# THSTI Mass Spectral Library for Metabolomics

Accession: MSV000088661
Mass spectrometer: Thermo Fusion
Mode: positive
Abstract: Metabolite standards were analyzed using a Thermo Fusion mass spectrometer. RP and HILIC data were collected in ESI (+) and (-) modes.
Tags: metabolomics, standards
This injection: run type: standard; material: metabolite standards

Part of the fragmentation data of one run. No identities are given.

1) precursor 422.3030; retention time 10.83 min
strong (>30%): 394.2995 376.2922
medium (5-30%): 391.4179 338.8810 276.1621 215.8474 201.9891 182.0466 173.0470 90.9774 84.9603 65.9881 61.8973 60.0533

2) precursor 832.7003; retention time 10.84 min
strong (>30%): 406.3297 360.3238 288.9221
medium (5-30%): 361.3299 220.9362 90.9773
weak (<5%): 666.6456 567.6761 502.2971 351.8965 269.9702 257.0548 137.8399 58.9115

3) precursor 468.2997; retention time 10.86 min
strong (>30%): 394.2994 376.2889
medium (5-30%): 422.2973
weak (<5%): 395.3053 252.1497 249.8554 210.2545 195.1873

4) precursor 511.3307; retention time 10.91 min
strong (>30%): 343.1795 203.0228
medium (5-30%): 361.1911 325.1683 221.0331 185.0125 90.9775
weak (<5%): 357.1974 344.1847 325.1529 294.8819 217.0401

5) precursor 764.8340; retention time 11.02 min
strong (>30%): 288.9221 220.9349
medium (5-30%): 90.9774
weak (<5%): 594.0563 501.8172 364.7276 362.8545 350.8925 345.7914 257.1413 219.2375 159.9910 91.8911 65.9724

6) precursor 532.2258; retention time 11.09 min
strong (>30%): 358.3085
medium (5-30%): 376.3209 360.3269 359.3141 345.7876 155.1641 90.9771 81.0708 78.9793
weak (<5%): 383.3256 323.8183 321.9129 161.9794

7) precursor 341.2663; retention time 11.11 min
strong (>30%): 341.2668 90.9777
medium (5-30%): 335.6546 313.2084 248.8146 209.8349 119.9493 114.0624 102.0923 91.8933 88.0765 80.9486 66.0590

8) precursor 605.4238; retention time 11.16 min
strong (>30%): 605.4242
weak (<5%): 377.4454 246.2712 228.1982 184.1051 177.0692 176.8353 158.9652 157.9852 153.8273 90.9773 89.0332 59.9378

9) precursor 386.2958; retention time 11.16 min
strong (>30%): 386.2959 341.2392 218.0434 217.0385
medium (5-30%): 323.3402 235.0503 225.0450 199.0289 185.0133 154.8778 136.8954 79.0037 58.0816

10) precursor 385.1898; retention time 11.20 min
strong (>30%): 217.0383
medium (5-30%): 235.0490 203.0241 199.0296 185.0135
weak (<5%): 173.9874 135.1175

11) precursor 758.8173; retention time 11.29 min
strong (>30%): 350.8929 288.9222 220.9348
medium (5-30%): 570.3194 501.9997 418.8828 218.7644 205.8353 188.1319 158.9651 149.0434 148.9911 90.9773 60.9396

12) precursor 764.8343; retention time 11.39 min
strong (>30%): 288.9220 220.9345
medium (5-30%): 90.9774
weak (<5%): 727.9208 513.7836 310.0200 158.9653 85.8881 81.8975 59.0395 51.9518
